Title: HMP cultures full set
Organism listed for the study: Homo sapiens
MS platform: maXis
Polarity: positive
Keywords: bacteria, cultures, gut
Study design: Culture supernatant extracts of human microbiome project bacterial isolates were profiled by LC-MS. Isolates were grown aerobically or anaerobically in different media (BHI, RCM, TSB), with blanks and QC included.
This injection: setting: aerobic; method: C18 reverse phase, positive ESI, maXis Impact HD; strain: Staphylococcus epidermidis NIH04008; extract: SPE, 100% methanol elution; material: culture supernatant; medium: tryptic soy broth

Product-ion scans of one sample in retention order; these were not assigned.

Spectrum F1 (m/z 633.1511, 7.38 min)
| Product m/z | Relative |
| :-: | :-: |
| 633.151 | 100 |
| 226.042 | 16 |
| 273.048 | 16 |
| 169.983 | 14 |
| 214.997 | 14 |
| 209.004 | 13 |
| 227.039 | 12 |
| 213.001 | 12 |
| 358.091 | 12 |
| 631.433 | 11 |
| 275.993 | 11 |
| 373.087 | 10 |
| 190.957 | 9 |
| 226.154 | 9 |
| 283.044 | 9 |
| 374.100 | 9 |
| 299.067 | 9 |
| 429.075 | 9 |
| 190.898 | 8 |
| 245.054 | 8 |
| 357.058 | 8 |
| 422.739 | 8 |

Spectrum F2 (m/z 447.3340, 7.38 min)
| Product m/z | Relative |
| :-: | :-: |
| 301.117 | 100 |
| 84.073 | 48 |
| 299.259 | 44 |
| 95.080 | 32 |
| 81.063 | 27 |
| 97.094 | 22 |
| 369.330 | 20 |
| 123.112 | 20 |
| 129.097 | 19 |
| 83.077 | 15 |
| 284.093 | 11 |
| 186.109 | 11 |
| 137.127 | 9 |
| 283.107 | 9 |
| 370.340 | 9 |
| 125.127 | 9 |
| 111.083 | 8 |
| 109.091 | 6 |
| 101.099 | 5 |
| 130.077 | 5 |
| 302.114 | 5 |
| 85.097 | 5 |

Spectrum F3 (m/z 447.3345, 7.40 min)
| Product m/z | Relative |
| :-: | :-: |
| 301.114 | 100 |
| 299.256 | 86 |
| 84.073 | 49 |
| 85.094 | 29 |
| 369.336 | 26 |
| 81.063 | 24 |
| 300.260 | 24 |
| 95.079 | 23 |
| 109.093 | 22 |
| 83.076 | 14 |
| 302.121 | 14 |
| 129.098 | 13 |
| 123.113 | 12 |
| 284.089 | 12 |
| 101.099 | 11 |
| 186.109 | 11 |
| 137.131 | 11 |
| 266.079 | 11 |
| 357.150 | 11 |
| 295.301 | 10 |
| 151.145 | 8 |
| 283.101 | 8 |

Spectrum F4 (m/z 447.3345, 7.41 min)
| Product m/z | Relative |
| :-: | :-: |
| 301.114 | 100 |
| 84.074 | 69 |
| 299.252 | 46 |
| 85.094 | 38 |
| 109.095 | 32 |
| 81.063 | 30 |
| 369.336 | 26 |
| 83.079 | 23 |
| 95.079 | 22 |
| 300.264 | 21 |
| 111.111 | 20 |
| 125.130 | 18 |
| 97.094 | 18 |
| 284.087 | 18 |
| 302.123 | 16 |
| 137.129 | 16 |
| 129.096 | 14 |
| 370.349 | 14 |
| 85.077 | 9 |
| 283.100 | 8 |
| 113.127 | 7 |
| 99.110 | 7 |

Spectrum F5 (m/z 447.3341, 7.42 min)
| Product m/z | Relative |
| :-: | :-: |
| 301.117 | 100 |
| 84.074 | 67 |
| 299.259 | 50 |
| 85.093 | 36 |
| 95.079 | 34 |
| 369.335 | 26 |
| 109.096 | 25 |
| 129.096 | 21 |
| 81.064 | 18 |
| 283.105 | 18 |
| 295.301 | 17 |
| 123.109 | 16 |
| 97.096 | 13 |
| 284.088 | 13 |
| 300.257 | 12 |
| 266.078 | 11 |
| 302.120 | 10 |
| 207.206 | 10 |
| 130.083 | 9 |
| 83.078 | 9 |
| 357.137 | 8 |
| 291.684 | 7 |

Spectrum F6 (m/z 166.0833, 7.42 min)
| Product m/z | Relative |
| :-: | :-: |
| 120.073 | 100 |
| 166.082 | 29 |
| 123.087 | 12 |
| 111.113 | 11 |
| 121.075 | 10 |
| 139.117 | 9 |
| 125.060 | 6 |
| 149.069 | 6 |
| 122.021 | 4 |

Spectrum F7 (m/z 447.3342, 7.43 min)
| Product m/z | Relative |
| :-: | :-: |
| 301.115 | 100 |
| 299.257 | 65 |
| 84.073 | 62 |
| 95.079 | 44 |
| 109.096 | 36 |
| 369.338 | 25 |
| 129.101 | 25 |
| 85.093 | 21 |
| 83.079 | 20 |
| 111.086 | 15 |
| 99.112 | 15 |
| 81.060 | 14 |
| 300.264 | 14 |
| 97.095 | 14 |
| 101.100 | 13 |
| 302.114 | 13 |
| 283.097 | 11 |
| 98.976 | 11 |
| 123.110 | 10 |
| 96.088 | 8 |
| 111.109 | 8 |
| 266.085 | 8 |

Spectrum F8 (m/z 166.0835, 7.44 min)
| Product m/z | Relative |
| :-: | :-: |
| 120.075 | 100 |
| 121.076 | 30 |
| 166.081 | 24 |
| 139.120 | 19 |
| 124.079 | 16 |
| 103.046 | 14 |
| 120.046 | 14 |
| 82.937 | 11 |
| 131.036 | 5 |

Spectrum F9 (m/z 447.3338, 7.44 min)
| Product m/z | Relative |
| :-: | :-: |
| 301.117 | 100 |
| 84.073 | 68 |
| 95.079 | 50 |
| 299.257 | 48 |
| 81.062 | 30 |
| 111.111 | 25 |
| 369.334 | 24 |
| 109.096 | 21 |
| 129.099 | 19 |
| 101.099 | 18 |
| 85.093 | 18 |
| 137.128 | 13 |
| 284.091 | 13 |
| 283.112 | 12 |
| 123.112 | 11 |
| 300.258 | 9 |
| 83.078 | 7 |
| 97.093 | 7 |
| 302.121 | 7 |
| 186.111 | 7 |
| 375.150 | 7 |
| 207.209 | 6 |

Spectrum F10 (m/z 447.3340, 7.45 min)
| Product m/z | Relative |
| :-: | :-: |
| 84.073 | 100 |
| 301.115 | 95 |
| 299.257 | 67 |
| 95.078 | 45 |
| 369.337 | 32 |
| 85.092 | 23 |
| 123.111 | 20 |
| 207.214 | 17 |
| 81.062 | 16 |
| 129.097 | 15 |
| 109.094 | 13 |
| 283.104 | 12 |
| 186.111 | 11 |
| 97.095 | 10 |
| 284.088 | 9 |
| 126.132 | 9 |
| 101.101 | 9 |
| 300.259 | 9 |
| 357.143 | 9 |
| 302.119 | 9 |
| 86.097 | 9 |
| 137.127 | 8 |

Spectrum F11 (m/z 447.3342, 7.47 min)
| Product m/z | Relative |
| :-: | :-: |
| 301.115 | 100 |
| 299.259 | 56 |
| 84.072 | 51 |
| 95.079 | 42 |
| 129.096 | 28 |
| 369.337 | 27 |
| 81.062 | 18 |
| 97.093 | 17 |
| 295.299 | 14 |
| 109.097 | 14 |
| 302.118 | 13 |
| 111.110 | 12 |
| 123.111 | 11 |
| 101.099 | 11 |
| 137.128 | 10 |
| 284.092 | 10 |
| 85.078 | 9 |
| 83.077 | 9 |
| 221.152 | 8 |
| 85.093 | 7 |
| 370.348 | 6 |
| 266.075 | 6 |

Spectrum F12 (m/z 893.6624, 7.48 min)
| Product m/z | Relative |
| :-: | :-: |
| 893.664 | 100 |
| 593.554 | 39 |
| 301.114 | 23 |
| 594.561 | 19 |
| 302.117 | 9 |
| 111.112 | 8 |
| 97.097 | 8 |
| 85.094 | 8 |
| 95.077 | 8 |
| 123.113 | 6 |
| 299.250 | 6 |
| 876.634 | 6 |
| 875.633 | 5 |
| 390.760 | 5 |
| 84.074 | 4 |
| 483.375 | 4 |
| 284.812 | 4 |
| 191.077 | 4 |
| 103.035 | 4 |
| 295.307 | 4 |
| 203.141 | 3 |
| 204.119 | 3 |

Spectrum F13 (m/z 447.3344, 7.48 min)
| Product m/z | Relative |
| :-: | :-: |
| 301.114 | 100 |
| 299.257 | 51 |
| 85.093 | 40 |
| 84.074 | 39 |
| 129.096 | 32 |
| 95.079 | 28 |
| 109.096 | 24 |
| 81.063 | 22 |
| 369.341 | 17 |
| 302.122 | 14 |
| 83.078 | 12 |
| 97.097 | 12 |
| 123.111 | 12 |
| 283.107 | 12 |
| 300.262 | 11 |
| 151.144 | 9 |
| 137.128 | 8 |
| 125.127 | 8 |
| 186.113 | 7 |
| 284.092 | 7 |
| 295.299 | 7 |
| 357.142 | 6 |

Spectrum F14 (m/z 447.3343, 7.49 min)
| Product m/z | Relative |
| :-: | :-: |
| 301.115 | 100 |
| 84.073 | 44 |
| 299.258 | 40 |
| 369.338 | 23 |
| 81.063 | 22 |
| 129.097 | 21 |
| 95.079 | 19 |
| 85.093 | 18 |
| 283.104 | 13 |
| 284.090 | 13 |
| 111.112 | 11 |
| 357.143 | 10 |
| 109.095 | 9 |
| 302.121 | 9 |
| 123.112 | 9 |
| 300.259 | 9 |
| 83.079 | 8 |
| 97.096 | 7 |
| 266.075 | 6 |
| 125.127 | 6 |
| 151.142 | 6 |
| 295.298 | 5 |

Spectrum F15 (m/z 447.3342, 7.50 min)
| Product m/z | Relative |
| :-: | :-: |
| 301.114 | 100 |
| 84.074 | 53 |
| 299.261 | 34 |
| 95.079 | 17 |
| 302.116 | 14 |
| 81.061 | 14 |
| 123.113 | 14 |
| 369.336 | 14 |
| 85.094 | 13 |
| 129.098 | 12 |
| 283.104 | 10 |
| 109.097 | 9 |
| 83.077 | 8 |
| 284.091 | 7 |
| 125.126 | 7 |
| 111.111 | 7 |
| 266.078 | 5 |
| 97.092 | 5 |
| 300.259 | 5 |
| 295.297 | 5 |
| 370.339 | 5 |
| 111.084 | 4 |

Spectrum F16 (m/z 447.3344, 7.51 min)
| Product m/z | Relative |
| :-: | :-: |
| 301.115 | 100 |
| 299.258 | 63 |
| 84.073 | 57 |
| 95.078 | 41 |
| 129.098 | 22 |
| 283.102 | 20 |
| 109.095 | 20 |
| 85.095 | 17 |
| 369.346 | 16 |
| 83.077 | 14 |
| 123.110 | 14 |
| 300.260 | 14 |
| 81.063 | 13 |
| 97.094 | 13 |
| 295.299 | 12 |
| 284.085 | 10 |
| 302.126 | 10 |
| 370.335 | 10 |
| 151.137 | 9 |
| 225.223 | 7 |
| 186.111 | 7 |
| 86.097 | 7 |

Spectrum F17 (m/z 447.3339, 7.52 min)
| Product m/z | Relative |
| :-: | :-: |
| 301.116 | 100 |
| 299.258 | 72 |
| 84.074 | 50 |
| 369.341 | 24 |
| 284.089 | 21 |
| 129.097 | 20 |
| 85.093 | 18 |
| 95.079 | 14 |
| 83.079 | 12 |
| 283.104 | 12 |
| 300.259 | 11 |
| 370.339 | 9 |
| 81.060 | 9 |
| 109.096 | 8 |
| 125.127 | 8 |
| 123.106 | 8 |
| 302.113 | 8 |
| 99.111 | 7 |
| 357.145 | 7 |
| 266.082 | 7 |
| 137.123 | 6 |
| 97.095 | 6 |

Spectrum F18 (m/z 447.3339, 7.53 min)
| Product m/z | Relative |
| :-: | :-: |
| 301.117 | 100 |
| 84.073 | 81 |
| 299.258 | 58 |
| 95.079 | 47 |
| 369.336 | 29 |
| 81.062 | 25 |
| 83.079 | 25 |
| 97.096 | 22 |
| 300.255 | 15 |
| 284.090 | 14 |
| 302.120 | 14 |
| 186.113 | 12 |
| 123.114 | 12 |
| 370.334 | 11 |
| 109.095 | 10 |
| 129.098 | 9 |
| 266.084 | 9 |
| 101.100 | 9 |
| 137.126 | 7 |
| 357.145 | 7 |
| 203.138 | 7 |
| 283.102 | 6 |

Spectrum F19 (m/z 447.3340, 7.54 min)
| Product m/z | Relative |
| :-: | :-: |
| 301.114 | 100 |
| 84.073 | 36 |
| 299.258 | 34 |
| 95.079 | 24 |
| 123.112 | 15 |
| 369.339 | 14 |
| 109.095 | 14 |
| 137.129 | 14 |
| 85.095 | 13 |
| 111.111 | 12 |
| 283.107 | 11 |
| 97.094 | 11 |
| 302.120 | 11 |
| 81.061 | 11 |
| 300.265 | 10 |
| 101.100 | 9 |
| 99.112 | 8 |
| 83.077 | 8 |
| 103.032 | 7 |
| 129.097 | 6 |
| 284.089 | 6 |
| 357.146 | 6 |

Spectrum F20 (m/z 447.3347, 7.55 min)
| Product m/z | Relative |
| :-: | :-: |
| 301.116 | 100 |
| 299.259 | 40 |
| 84.074 | 35 |
| 95.079 | 24 |
| 129.097 | 17 |
| 85.094 | 16 |
| 83.079 | 15 |
| 283.103 | 14 |
| 109.095 | 14 |
| 369.335 | 13 |
| 81.062 | 13 |
| 111.110 | 11 |
| 123.112 | 11 |
| 137.129 | 10 |
| 101.103 | 10 |
| 284.086 | 9 |
| 97.094 | 9 |
| 295.298 | 8 |
| 221.148 | 7 |
| 357.145 | 7 |
| 186.113 | 7 |
| 266.078 | 6 |

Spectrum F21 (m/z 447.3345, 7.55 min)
| Product m/z | Relative |
| :-: | :-: |
| 301.116 | 100 |
| 84.073 | 59 |
| 299.258 | 54 |
| 95.079 | 46 |
| 369.338 | 31 |
| 85.094 | 24 |
| 81.061 | 21 |
| 97.094 | 17 |
| 302.119 | 15 |
| 300.260 | 15 |
| 109.096 | 13 |
| 123.112 | 12 |
| 284.090 | 11 |
| 129.096 | 11 |
| 111.111 | 11 |
| 283.105 | 9 |
| 295.302 | 9 |
| 125.127 | 9 |
| 370.342 | 9 |
| 266.082 | 8 |
| 357.142 | 8 |
| 83.080 | 8 |

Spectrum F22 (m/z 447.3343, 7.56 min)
| Product m/z | Relative |
| :-: | :-: |
| 301.115 | 100 |
| 84.073 | 47 |
| 299.258 | 26 |
| 95.080 | 19 |
| 123.112 | 18 |
| 97.094 | 17 |
| 83.078 | 15 |
| 109.093 | 14 |
| 369.335 | 14 |
| 81.062 | 13 |
| 111.111 | 12 |
| 129.095 | 10 |
| 302.115 | 8 |
| 85.095 | 8 |
| 300.258 | 7 |
| 357.145 | 7 |
| 370.345 | 7 |
| 96.084 | 6 |
| 101.101 | 6 |
| 137.128 | 6 |
| 266.077 | 6 |
| 284.084 | 6 |

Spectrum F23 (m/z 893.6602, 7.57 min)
| Product m/z | Relative |
| :-: | :-: |
| 893.661 | 100 |
| 593.553 | 32 |
| 301.117 | 18 |
| 109.097 | 14 |
| 95.078 | 13 |
| 594.556 | 9 |
| 83.080 | 7 |
| 595.564 | 7 |
| 299.261 | 6 |
| 295.298 | 6 |
| 593.611 | 6 |
| 604.978 | 5 |
| 151.147 | 5 |
| 301.146 | 5 |
| 275.135 | 5 |
| 111.109 | 4 |
| 81.063 | 4 |
| 84.037 | 4 |
| 293.137 | 4 |
| 555.326 | 4 |
| 595.628 | 4 |
| 855.980 | 4 |

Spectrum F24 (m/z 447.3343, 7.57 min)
| Product m/z | Relative |
| :-: | :-: |
| 301.116 | 100 |
| 84.074 | 69 |
| 299.259 | 42 |
| 95.079 | 34 |
| 284.089 | 25 |
| 109.094 | 24 |
| 129.098 | 22 |
| 81.062 | 20 |
| 97.095 | 18 |
| 369.331 | 18 |
| 283.104 | 14 |
| 85.091 | 12 |
| 302.120 | 12 |
| 300.263 | 11 |
| 123.110 | 10 |
| 137.130 | 9 |
| 358.123 | 7 |
| 295.309 | 7 |
| 375.154 | 7 |
| 83.077 | 6 |
| 111.110 | 6 |
| 186.109 | 6 |

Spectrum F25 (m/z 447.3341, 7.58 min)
| Product m/z | Relative |
| :-: | :-: |
| 301.116 | 100 |
| 84.073 | 48 |
| 299.258 | 40 |
| 369.337 | 21 |
| 95.078 | 21 |
| 97.095 | 21 |
| 109.095 | 17 |
| 83.077 | 17 |
| 300.263 | 13 |
| 302.121 | 12 |
| 85.094 | 11 |
| 123.112 | 11 |
| 284.088 | 10 |
| 81.061 | 9 |
| 111.112 | 9 |
| 129.098 | 8 |
| 283.108 | 8 |
| 207.210 | 7 |
| 99.110 | 7 |
| 137.130 | 7 |
| 357.139 | 6 |
| 127.143 | 5 |

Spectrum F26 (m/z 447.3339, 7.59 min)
| Product m/z | Relative |
| :-: | :-: |
| 301.115 | 100 |
| 84.073 | 59 |
| 299.259 | 38 |
| 369.338 | 32 |
| 81.063 | 19 |
| 123.114 | 18 |
| 95.078 | 17 |
| 284.090 | 15 |
| 97.095 | 14 |
| 109.097 | 14 |
| 129.097 | 14 |
| 295.301 | 13 |
| 83.080 | 12 |
| 302.115 | 12 |
| 137.126 | 12 |
| 85.079 | 11 |
| 300.264 | 11 |
| 111.113 | 11 |
| 85.095 | 11 |
| 207.207 | 9 |
| 283.103 | 8 |
| 101.103 | 8 |

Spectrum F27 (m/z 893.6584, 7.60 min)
| Product m/z | Relative |
| :-: | :-: |
| 893.654 | 100 |
| 593.551 | 53 |
| 594.555 | 23 |
| 301.114 | 19 |
| 284.110 | 10 |
| 595.554 | 8 |
| 81.062 | 7 |
| 186.122 | 6 |
| 146.107 | 6 |
| 221.150 | 5 |
| 369.350 | 5 |
| 302.137 | 5 |
| 649.717 | 4 |
| 261.059 | 4 |
| 555.721 | 4 |
| 125.127 | 4 |
| 370.345 | 4 |
| 564.095 | 4 |
| 95.077 | 4 |
| 139.145 | 4 |
| 109.094 | 4 |
| 161.077 | 4 |

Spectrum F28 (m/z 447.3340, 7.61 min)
| Product m/z | Relative |
| :-: | :-: |
| 301.116 | 100 |
| 84.073 | 64 |
| 299.257 | 43 |
| 81.062 | 26 |
| 95.080 | 25 |
| 85.094 | 23 |
| 369.338 | 22 |
| 129.096 | 21 |
| 283.106 | 18 |
| 284.090 | 15 |
| 109.095 | 13 |
| 97.095 | 9 |
| 123.113 | 9 |
| 266.080 | 8 |
| 295.300 | 8 |
| 357.148 | 7 |
| 137.126 | 7 |
| 110.096 | 6 |
| 83.080 | 5 |
| 86.094 | 5 |
| 207.207 | 5 |
| 296.296 | 5 |

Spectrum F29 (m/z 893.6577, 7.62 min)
| Product m/z | Relative |
| :-: | :-: |
| 893.661 | 100 |
| 593.554 | 68 |
| 594.558 | 23 |
| 83.076 | 15 |
| 301.114 | 15 |
| 595.554 | 14 |
| 111.110 | 10 |
| 129.095 | 8 |
| 151.141 | 6 |
| 301.140 | 6 |
| 615.594 | 6 |
| 347.780 | 5 |
| 162.899 | 5 |
| 284.142 | 5 |
| 81.063 | 5 |
| 95.075 | 5 |
| 284.820 | 5 |
| 109.098 | 5 |
| 399.878 | 5 |
| 692.956 | 5 |
| 225.224 | 4 |
| 226.222 | 4 |

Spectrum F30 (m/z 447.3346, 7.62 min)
| Product m/z | Relative |
| :-: | :-: |
| 301.116 | 100 |
| 84.073 | 91 |
| 299.258 | 58 |
| 95.078 | 38 |
| 85.092 | 30 |
| 129.098 | 30 |
| 83.077 | 29 |
| 369.335 | 25 |
| 109.096 | 22 |
| 97.095 | 21 |
| 300.263 | 20 |
| 283.106 | 19 |
| 123.114 | 16 |
| 302.118 | 15 |
| 295.301 | 14 |
| 81.062 | 12 |
| 266.080 | 11 |
| 85.076 | 9 |
| 86.092 | 9 |
| 225.216 | 9 |
| 103.033 | 8 |
| 99.075 | 7 |

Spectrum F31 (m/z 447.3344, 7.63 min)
| Product m/z | Relative |
| :-: | :-: |
| 301.115 | 100 |
| 84.074 | 65 |
| 299.256 | 63 |
| 95.079 | 34 |
| 369.335 | 29 |
| 283.105 | 27 |
| 97.095 | 20 |
| 129.099 | 18 |
| 85.094 | 18 |
| 123.111 | 13 |
| 111.110 | 13 |
| 81.063 | 13 |
| 370.342 | 12 |
| 109.095 | 11 |
| 85.081 | 9 |
| 83.076 | 9 |
| 125.128 | 9 |
| 204.126 | 9 |
| 295.298 | 8 |
| 357.144 | 8 |
| 302.115 | 8 |
| 300.264 | 8 |

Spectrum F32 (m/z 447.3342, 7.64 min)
| Product m/z | Relative |
| :-: | :-: |
| 301.116 | 100 |
| 84.073 | 47 |
| 299.258 | 43 |
| 369.336 | 19 |
| 85.095 | 18 |
| 95.080 | 16 |
| 123.112 | 15 |
| 302.116 | 14 |
| 283.101 | 14 |
| 129.098 | 13 |
| 284.109 | 10 |
| 109.096 | 10 |
| 97.096 | 9 |
| 81.063 | 9 |
| 300.253 | 6 |
| 83.078 | 6 |
| 225.222 | 5 |
| 370.341 | 5 |
| 103.035 | 5 |
| 111.112 | 4 |
| 124.116 | 4 |
| 151.143 | 4 |

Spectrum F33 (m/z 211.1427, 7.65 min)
| Product m/z | Relative |
| :-: | :-: |
| 211.140 | 100 |
| 191.177 | 15 |
| 86.090 | 12 |
| 151.029 | 4 |
| 183.133 | 4 |
| 184.146 | 4 |
| 98.054 | 3 |
| 165.130 | 3 |

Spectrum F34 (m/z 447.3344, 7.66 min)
| Product m/z | Relative |
| :-: | :-: |
| 301.115 | 100 |
| 299.259 | 48 |
| 84.074 | 46 |
| 95.078 | 30 |
| 129.097 | 28 |
| 81.063 | 22 |
| 369.336 | 19 |
| 97.094 | 15 |
| 284.087 | 15 |
| 283.104 | 14 |
| 137.126 | 14 |
| 111.110 | 14 |
| 123.112 | 13 |
| 83.077 | 13 |
| 85.093 | 11 |
| 300.262 | 11 |
| 302.122 | 9 |
| 186.108 | 9 |
| 295.296 | 9 |
| 221.148 | 8 |
| 151.141 | 7 |
| 203.135 | 7 |

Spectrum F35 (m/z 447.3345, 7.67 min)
| Product m/z | Relative |
| :-: | :-: |
| 301.117 | 100 |
| 299.257 | 67 |
| 84.074 | 50 |
| 95.079 | 29 |
| 369.335 | 29 |
| 97.095 | 21 |
| 129.098 | 19 |
| 109.095 | 19 |
| 284.094 | 16 |
| 83.079 | 14 |
| 111.111 | 14 |
| 81.062 | 13 |
| 123.110 | 11 |
| 283.103 | 11 |
| 137.133 | 10 |
| 300.260 | 9 |
| 85.092 | 8 |
| 285.091 | 8 |
| 96.082 | 6 |
| 111.085 | 6 |
| 225.224 | 6 |
| 151.144 | 6 |

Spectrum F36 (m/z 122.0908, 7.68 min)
| Product m/z | Relative |
| :-: | :-: |
| 105.062 | 100 |
| 122.091 | 21 |
| 106.068 | 9 |
| 107.052 | 5 |
| 103.046 | 5 |

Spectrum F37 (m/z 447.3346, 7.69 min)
| Product m/z | Relative |
| :-: | :-: |
| 301.116 | 100 |
| 84.073 | 67 |
| 299.256 | 37 |
| 95.079 | 25 |
| 81.062 | 23 |
| 369.334 | 20 |
| 85.094 | 16 |
| 97.094 | 15 |
| 125.127 | 15 |
| 302.117 | 11 |
| 101.101 | 9 |
| 129.099 | 9 |
| 300.259 | 8 |
| 283.108 | 8 |
| 83.079 | 8 |
| 96.080 | 8 |
| 151.138 | 7 |
| 99.110 | 7 |
| 266.069 | 6 |
| 284.085 | 6 |
| 295.296 | 5 |
| 123.111 | 5 |

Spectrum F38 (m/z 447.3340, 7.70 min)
| Product m/z | Relative |
| :-: | :-: |
| 301.116 | 100 |
| 84.072 | 66 |
| 95.080 | 49 |
| 299.256 | 46 |
| 85.094 | 31 |
| 109.094 | 22 |
| 129.098 | 19 |
| 284.087 | 18 |
| 302.121 | 17 |
| 83.081 | 16 |
| 283.103 | 14 |
| 123.110 | 14 |
| 300.262 | 12 |
| 111.112 | 12 |
| 151.144 | 10 |
| 99.073 | 9 |
| 137.133 | 8 |
| 369.338 | 8 |
| 266.091 | 7 |
| 101.103 | 7 |
| 370.335 | 7 |
| 125.129 | 6 |

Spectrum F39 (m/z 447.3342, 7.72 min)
| Product m/z | Relative |
| :-: | :-: |
| 301.114 | 100 |
| 299.257 | 53 |
| 84.074 | 42 |
| 95.079 | 33 |
| 369.338 | 23 |
| 109.096 | 21 |
| 81.061 | 20 |
| 129.098 | 15 |
| 111.113 | 14 |
| 283.102 | 14 |
| 83.078 | 13 |
| 137.130 | 12 |
| 123.111 | 12 |
| 357.152 | 12 |
| 85.093 | 11 |
| 302.117 | 10 |
| 295.302 | 9 |
| 300.268 | 9 |
| 284.086 | 8 |
| 186.107 | 7 |
| 103.036 | 6 |
| 225.222 | 6 |

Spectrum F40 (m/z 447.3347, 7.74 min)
| Product m/z | Relative |
| :-: | :-: |
| 301.116 | 100 |
| 84.073 | 63 |
| 299.256 | 37 |
| 81.063 | 29 |
| 95.078 | 25 |
| 369.339 | 19 |
| 83.079 | 18 |
| 109.098 | 18 |
| 123.113 | 16 |
| 111.110 | 15 |
| 302.119 | 14 |
| 129.095 | 14 |
| 97.094 | 13 |
| 283.110 | 13 |
| 284.089 | 10 |
| 300.257 | 9 |
| 357.144 | 9 |
| 85.094 | 9 |
| 137.130 | 8 |
| 101.101 | 7 |
| 295.299 | 6 |
| 125.129 | 6 |

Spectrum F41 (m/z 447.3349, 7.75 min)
| Product m/z | Relative |
| :-: | :-: |
| 301.118 | 100 |
| 84.074 | 86 |
| 299.259 | 77 |
| 95.079 | 46 |
| 369.335 | 30 |
| 109.093 | 23 |
| 111.111 | 22 |
| 129.097 | 21 |
| 302.116 | 19 |
| 300.260 | 19 |
| 83.078 | 18 |
| 123.113 | 17 |
| 81.061 | 17 |
| 284.089 | 16 |
| 96.083 | 14 |
| 283.102 | 12 |
| 85.095 | 11 |
| 101.102 | 9 |
| 97.097 | 8 |
| 357.146 | 7 |
| 130.081 | 7 |
| 203.139 | 7 |

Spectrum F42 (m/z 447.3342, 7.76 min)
| Product m/z | Relative |
| :-: | :-: |
| 301.115 | 100 |
| 84.073 | 48 |
| 299.258 | 46 |
| 95.079 | 26 |
| 81.063 | 15 |
| 97.094 | 15 |
| 129.098 | 14 |
| 85.095 | 12 |
| 369.335 | 11 |
| 302.116 | 11 |
| 284.085 | 10 |
| 125.126 | 10 |
| 111.111 | 8 |
| 266.078 | 8 |
| 370.343 | 8 |
| 300.262 | 8 |
| 109.095 | 7 |
| 137.128 | 7 |
| 83.078 | 7 |
| 185.129 | 6 |
| 221.142 | 5 |
| 130.097 | 5 |

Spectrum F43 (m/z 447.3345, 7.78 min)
| Product m/z | Relative |
| :-: | :-: |
| 301.117 | 100 |
| 84.074 | 78 |
| 299.257 | 68 |
| 369.336 | 32 |
| 95.078 | 30 |
| 83.078 | 23 |
| 284.090 | 22 |
| 137.127 | 17 |
| 85.094 | 16 |
| 123.112 | 16 |
| 81.064 | 16 |
| 129.097 | 14 |
| 109.092 | 10 |
| 283.108 | 10 |
| 111.087 | 9 |
| 302.119 | 9 |
| 370.345 | 9 |
| 295.290 | 9 |
| 225.217 | 8 |
| 130.085 | 8 |
| 97.097 | 7 |
| 357.138 | 7 |

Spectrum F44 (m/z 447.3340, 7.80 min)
| Product m/z | Relative |
| :-: | :-: |
| 301.115 | 100 |
| 84.073 | 56 |
| 299.256 | 42 |
| 85.094 | 21 |
| 81.064 | 14 |
| 97.094 | 14 |
| 129.098 | 13 |
| 83.079 | 12 |
| 109.095 | 11 |
| 284.088 | 9 |
| 101.101 | 8 |
| 95.079 | 7 |
| 300.265 | 7 |
| 85.075 | 7 |
| 137.129 | 7 |
| 369.336 | 6 |
| 225.219 | 6 |
| 302.112 | 6 |
| 123.111 | 5 |
| 111.110 | 5 |
| 303.119 | 5 |
| 295.295 | 5 |

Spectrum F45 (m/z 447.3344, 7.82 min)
| Product m/z | Relative |
| :-: | :-: |
| 301.116 | 100 |
| 84.072 | 57 |
| 299.258 | 32 |
| 129.099 | 26 |
| 369.338 | 25 |
| 83.079 | 19 |
| 123.113 | 19 |
| 95.080 | 18 |
| 97.093 | 16 |
| 101.099 | 14 |
| 85.094 | 13 |
| 111.110 | 12 |
| 295.294 | 12 |
| 109.094 | 11 |
| 284.092 | 11 |
| 225.225 | 10 |
| 357.153 | 10 |
| 81.061 | 10 |
| 283.100 | 9 |
| 207.206 | 9 |
| 85.080 | 7 |
| 137.128 | 7 |

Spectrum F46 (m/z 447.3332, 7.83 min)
| Product m/z | Relative |
| :-: | :-: |
| 301.115 | 100 |
| 299.260 | 62 |
| 84.073 | 37 |
| 300.258 | 29 |
| 85.095 | 19 |
| 284.087 | 18 |
| 369.337 | 15 |
| 83.079 | 15 |
| 81.062 | 14 |
| 370.341 | 13 |
| 95.079 | 12 |
| 109.099 | 12 |
| 225.222 | 9 |
| 123.114 | 9 |
| 302.117 | 9 |
| 111.088 | 8 |
| 85.078 | 7 |
| 221.149 | 7 |
| 101.100 | 7 |
| 129.097 | 7 |
| 111.111 | 6 |
| 110.093 | 6 |

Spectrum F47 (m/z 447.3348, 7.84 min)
| Product m/z | Relative |
| :-: | :-: |
| 301.117 | 100 |
| 299.258 | 44 |
| 84.074 | 37 |
| 95.080 | 29 |
| 85.094 | 20 |
| 129.098 | 17 |
| 123.110 | 17 |
| 109.094 | 17 |
| 369.333 | 15 |
| 284.091 | 14 |
| 81.064 | 12 |
| 283.102 | 11 |
| 97.093 | 10 |
| 302.119 | 9 |
| 125.129 | 9 |
| 295.300 | 7 |
| 111.113 | 7 |
| 357.145 | 6 |
| 208.210 | 6 |
| 98.099 | 6 |
| 207.206 | 6 |
| 285.096 | 6 |

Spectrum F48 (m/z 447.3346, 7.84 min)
| Product m/z | Relative |
| :-: | :-: |
| 301.115 | 100 |
| 84.074 | 66 |
| 299.255 | 47 |
| 95.079 | 38 |
| 369.336 | 23 |
| 123.112 | 22 |
| 97.095 | 20 |
| 284.091 | 18 |
| 81.061 | 17 |
| 83.077 | 16 |
| 129.098 | 16 |
| 283.102 | 16 |
| 85.095 | 15 |
| 302.118 | 12 |
| 207.214 | 11 |
| 111.109 | 10 |
| 151.145 | 9 |
| 186.107 | 9 |
| 125.125 | 9 |
| 137.129 | 8 |
| 357.145 | 7 |
| 85.077 | 7 |

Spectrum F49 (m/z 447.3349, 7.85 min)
| Product m/z | Relative |
| :-: | :-: |
| 301.117 | 100 |
| 84.073 | 61 |
| 299.255 | 40 |
| 95.079 | 37 |
| 369.336 | 21 |
| 85.094 | 17 |
| 123.112 | 17 |
| 302.121 | 16 |
| 81.063 | 15 |
| 284.087 | 14 |
| 83.076 | 13 |
| 129.097 | 12 |
| 137.130 | 12 |
| 111.111 | 12 |
| 151.143 | 11 |
| 283.110 | 11 |
| 125.129 | 10 |
| 300.264 | 9 |
| 109.095 | 8 |
| 357.139 | 7 |
| 207.206 | 7 |
| 97.097 | 7 |

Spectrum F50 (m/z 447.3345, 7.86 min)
| Product m/z | Relative |
| :-: | :-: |
| 301.117 | 100 |
| 84.073 | 61 |
| 299.259 | 40 |
| 83.079 | 27 |
| 369.341 | 25 |
| 109.095 | 17 |
| 123.110 | 16 |
| 129.096 | 16 |
| 95.078 | 15 |
| 284.094 | 13 |
| 81.061 | 12 |
| 85.094 | 12 |
| 300.261 | 11 |
| 295.297 | 10 |
| 101.099 | 10 |
| 97.095 | 9 |
| 283.101 | 9 |
| 370.346 | 8 |
| 137.129 | 7 |
| 111.111 | 7 |
| 125.130 | 7 |
| 130.085 | 7 |

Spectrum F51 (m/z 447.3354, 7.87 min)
| Product m/z | Relative |
| :-: | :-: |
| 301.116 | 100 |
| 84.074 | 41 |
| 299.260 | 40 |
| 85.094 | 26 |
| 369.337 | 22 |
| 283.109 | 20 |
| 81.061 | 20 |
| 109.095 | 17 |
| 97.095 | 17 |
| 95.079 | 17 |
| 302.119 | 12 |
| 83.080 | 11 |
| 129.096 | 11 |
| 123.112 | 10 |
| 111.113 | 10 |
| 284.090 | 9 |
| 357.146 | 8 |
| 221.149 | 7 |
| 295.302 | 7 |
| 125.128 | 6 |
| 137.129 | 6 |
| 111.085 | 6 |

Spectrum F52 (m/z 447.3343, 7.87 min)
| Product m/z | Relative |
| :-: | :-: |
| 301.114 | 100 |
| 299.259 | 43 |
| 84.073 | 43 |
| 369.337 | 35 |
| 85.093 | 23 |
| 129.098 | 22 |
| 95.079 | 20 |
| 81.063 | 18 |
| 283.104 | 15 |
| 109.098 | 12 |
| 295.303 | 10 |
| 97.094 | 9 |
| 123.112 | 9 |
| 300.263 | 9 |
| 186.109 | 8 |
| 284.092 | 8 |
| 302.120 | 7 |
| 96.084 | 6 |
| 370.339 | 6 |
| 101.104 | 6 |
| 151.142 | 6 |
| 357.139 | 5 |

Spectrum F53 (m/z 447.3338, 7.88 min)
| Product m/z | Relative |
| :-: | :-: |
| 301.115 | 100 |
| 299.258 | 46 |
| 84.074 | 39 |
| 83.078 | 24 |
| 369.334 | 21 |
| 109.096 | 16 |
| 95.080 | 16 |
| 129.099 | 15 |
| 302.116 | 12 |
| 97.095 | 10 |
| 300.265 | 9 |
| 85.094 | 8 |
| 303.116 | 7 |
| 123.114 | 7 |
| 82.065 | 7 |
| 295.290 | 7 |
| 284.086 | 6 |
| 283.106 | 6 |
| 375.150 | 6 |
| 111.109 | 5 |
| 370.340 | 4 |
| 99.111 | 4 |

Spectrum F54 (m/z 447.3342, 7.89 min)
| Product m/z | Relative |
| :-: | :-: |
| 301.112 | 100 |
| 84.074 | 94 |
| 299.258 | 68 |
| 95.080 | 32 |
| 284.094 | 31 |
| 85.095 | 30 |
| 186.113 | 24 |
| 109.091 | 24 |
| 125.129 | 23 |
| 129.095 | 23 |
| 300.262 | 21 |
| 302.114 | 21 |
| 111.110 | 20 |
| 97.093 | 20 |
| 85.075 | 18 |
| 369.337 | 16 |
| 138.133 | 13 |
| 110.097 | 11 |
| 123.108 | 10 |
| 266.091 | 10 |
| 124.115 | 10 |
| 231.093 | 9 |

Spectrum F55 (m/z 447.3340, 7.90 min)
| Product m/z | Relative |
| :-: | :-: |
| 301.116 | 100 |
| 84.073 | 84 |
| 299.257 | 48 |
| 95.078 | 35 |
| 369.340 | 19 |
| 85.092 | 17 |
| 81.063 | 17 |
| 283.106 | 15 |
| 123.111 | 14 |
| 129.097 | 14 |
| 83.078 | 14 |
| 111.110 | 13 |
| 97.090 | 13 |
| 300.262 | 13 |
| 151.144 | 13 |
| 109.096 | 12 |
| 137.128 | 12 |
| 302.116 | 12 |
| 186.109 | 9 |
| 295.297 | 9 |
| 357.149 | 9 |
| 125.128 | 8 |

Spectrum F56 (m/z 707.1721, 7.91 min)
| Product m/z | Relative |
| :-: | :-: |
| 707.171 | 100 |
| 373.102 | 6 |
| 299.060 | 4 |
| 355.066 | 3 |
| 356.074 | 3 |
| 372.099 | 3 |
| 431.088 | 3 |
| 301.072 | 3 |
| 359.015 | 3 |
| 357.086 | 3 |
| 298.091 | 3 |
| 225.035 | 3 |
| 447.130 | 2 |
| 223.066 | 2 |
| 225.059 | 2 |
| 355.101 | 2 |
| 371.113 | 2 |
| 224.056 | 2 |
| 286.014 | 2 |
| 218.919 | 1 |
| 91.048 | 1 |
| 300.788 | 1 |

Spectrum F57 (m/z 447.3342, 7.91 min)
| Product m/z | Relative |
| :-: | :-: |
| 84.073 | 100 |
| 301.116 | 88 |
| 299.257 | 52 |
| 369.338 | 19 |
| 81.064 | 18 |
| 85.075 | 16 |
| 359.027 | 15 |
| 85.092 | 13 |
| 302.119 | 13 |
| 95.079 | 12 |
| 130.084 | 12 |
| 284.070 | 10 |
| 99.112 | 10 |
| 370.341 | 9 |
| 266.081 | 9 |
| 109.095 | 8 |
| 111.112 | 8 |
| 111.083 | 8 |
| 101.102 | 8 |
| 204.121 | 8 |
| 207.210 | 7 |
| 97.095 | 7 |

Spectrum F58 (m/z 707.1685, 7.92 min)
| Product m/z | Relative |
| :-: | :-: |
| 707.168 | 100 |
| 371.105 | 3 |
| 357.072 | 3 |
| 373.102 | 3 |
| 372.100 | 3 |
| 356.072 | 2 |
| 226.044 | 2 |
| 224.064 | 2 |
| 374.099 | 2 |
| 431.094 | 2 |
| 167.052 | 2 |
| 447.119 | 2 |
| 361.028 | 2 |
| 223.057 | 2 |
| 225.056 | 1 |
| 225.036 | 1 |
| 297.077 | 1 |
| 298.075 | 1 |
| 132.926 | 1 |
| 284.032 | 1 |
| 299.064 | 1 |
| 301.908 | 1 |

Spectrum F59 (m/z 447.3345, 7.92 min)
| Product m/z | Relative |
| :-: | :-: |
| 301.116 | 100 |
| 84.073 | 72 |
| 299.260 | 37 |
| 95.076 | 28 |
| 369.339 | 25 |
| 81.063 | 23 |
| 129.097 | 20 |
| 359.030 | 19 |
| 109.094 | 17 |
| 83.078 | 17 |
| 97.095 | 15 |
| 91.049 | 14 |
| 111.088 | 11 |
| 357.146 | 11 |
| 85.090 | 10 |
| 137.126 | 9 |
| 101.101 | 8 |
| 103.035 | 8 |
| 266.076 | 8 |
| 284.093 | 8 |
| 283.101 | 7 |
| 300.260 | 7 |

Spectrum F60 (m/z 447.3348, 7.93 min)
| Product m/z | Relative |
| :-: | :-: |
| 301.117 | 100 |
| 84.073 | 74 |
| 95.078 | 45 |
| 299.259 | 28 |
| 85.093 | 20 |
| 97.096 | 18 |
| 369.340 | 17 |
| 111.112 | 17 |
| 81.062 | 15 |
| 83.080 | 12 |
| 130.081 | 12 |
| 370.334 | 11 |
| 123.114 | 10 |
| 129.100 | 10 |
| 283.097 | 9 |
| 295.300 | 9 |
| 91.050 | 8 |
| 79.045 | 8 |
| 85.074 | 8 |
| 369.314 | 7 |
| 225.221 | 7 |
| 225.045 | 7 |
